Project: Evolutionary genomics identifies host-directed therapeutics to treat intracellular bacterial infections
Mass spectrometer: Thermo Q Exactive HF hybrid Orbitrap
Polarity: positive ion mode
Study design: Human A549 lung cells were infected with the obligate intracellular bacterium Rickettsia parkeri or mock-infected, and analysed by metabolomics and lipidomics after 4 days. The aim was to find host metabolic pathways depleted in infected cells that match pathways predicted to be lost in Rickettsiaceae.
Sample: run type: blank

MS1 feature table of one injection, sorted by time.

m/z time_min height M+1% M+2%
231.1024 10.95 1.1e5 - -
196.1736 10.96 3.0e5 - -
172.1525 10.97 8.3e4 - -
841.6146 10.98 1.4e5 - -
197.1672 10.98 9.4e4 - -
74.0964 10.98 1.3e6 - -
93.0738 10.98 1.0e6 - -
190.9790 10.98 1.9e5 - -
194.9748 10.98 9.2e4 - -
132.0655 10.98 8.1e4 - -
842.1979 10.99 9.5e4 - -
841.7837 11.01 2.2e5 - -
196.1550 11.01 8.9e4 - -
231.1026 11.03 1.1e5 - -
74.0964 11.04 1.4e6 - -
102.0549 11.05 3.7e5 - -
841.6997 11.05 1.4e5 - -
192.9759 11.05 1.2e5 - -
346.0313 11.05 8.7e4 - -
214.0702 11.07 4.3e5 - -
214.1155 11.07 1.2e5 - -
231.1297 11.07 1.3e5 - -
135.1015 11.09 1.2e6 - -
149.9528 11.09 1.2e5 - -
140.9956 11.09 1.1e5 - -
115.0866 11.09 8.4e4 - -
74.0600 11.10 6.7e5 - -
214.1481 11.10 3.2e5 - -
196.1794 11.10 2.1e5 - -
214.0631 11.11 1.3e5 - -
233.1215 11.12 9.0e4 - -
857.3676 11.12 2.1e5 - -
110.0200 11.14 9.9e4 - -
235.1688 11.14 9.2e4 - -
462.1462 11.14 8.8e4 - -
114.0913 11.14 1.1e6 - -
113.9637 11.14 5.6e5 - -
231.1266 11.15 1.2e5 - -
232.1142 11.16 1.4e5 - -
77.0390 11.16 6.9e5 8 -
214.0329 11.16 3.7e5 - -
251.1276 11.16 9.1e4 - -
214.1152 11.18 1.2e5 - -
214.0669 11.19 1.8e5 - -
197.1668 11.19 1.2e5 - -
142.0036 11.19 2.1e5 - -
181.9881 11.19 9.1e4 - -
196.1798 11.20 2.4e5 - -
328.0112 11.20 1.1e5 - -
72.0444 11.21 8.8e4 - -
142.9614 11.22 9.3e4 - -
155.1066 11.22 8.4e4 - -
214.1446 11.23 3.4e5 - -
214.1186 11.23 1.0e5 - -
249.1851 11.23 9.1e4 - -
214.0590 11.23 8.6e4 - -
214.1221 11.26 8.2e4 - -
330.1698 11.27 1.1e5 - -
142.0038 11.29 2.4e5 - -
249.1851 11.29 9.2e4 - -
87.0440 11.29 8.3e4 - -
74.0964 11.30 1.5e6 - -
110.0200 11.30 9.6e4 - -
214.1153 11.30 1.7e5 - -
231.1025 11.31 1.4e5 - -
858.4348 11.31 1.2e5 - -
76.0393 11.32 8.4e4 - -
196.1799 11.32 2.0e5 - -
179.1278 11.32 8.1e4 - -
214.0668 11.33 2.2e5 - -
74.0964 11.34 1.3e6 - -
217.0972 11.34 1.0e5 - -
140.9956 11.36 1.1e5 - -
74.0964 11.36 1.4e6 - -
89.0597 11.36 2.0e5 - -
197.1672 11.36 1.1e5 - -
228.2317 11.36 8.2e4 - -
110.0201 11.38 1.1e5 - -
166.0862 11.38 9.1e4 - -
84.9597 11.39 1.3e5 - -
208.1539 11.39 8.5e4 - -
288.1956 11.40 8.1e4 - -
69.0448 11.40 8.1e4 - -
74.0600 11.41 8.9e5 - -
196.1589 11.41 2.2e5 - -
129.1386 11.41 2.0e5 - -
344.0344 11.41 1.0e5 - -
197.1675 11.41 9.5e4 - -
114.0913 11.41 1.1e6 - -
203.2230 11.41 8.8e5 14 -
214.0669 11.43 1.9e5 - -
214.9725 11.43 1.5e5 - -
231.1025 11.44 1.2e5 - -
90.9766 11.44 1.0e5 - -
235.1688 11.44 8.3e4 - -
242.9825 11.45 1.3e5 - -
139.0866 11.45 9.7e4 - -
305.2513 11.45 8.8e4 - -
61.0398 11.45 1.3e6 - -
214.1481 11.45 3.6e5 - -
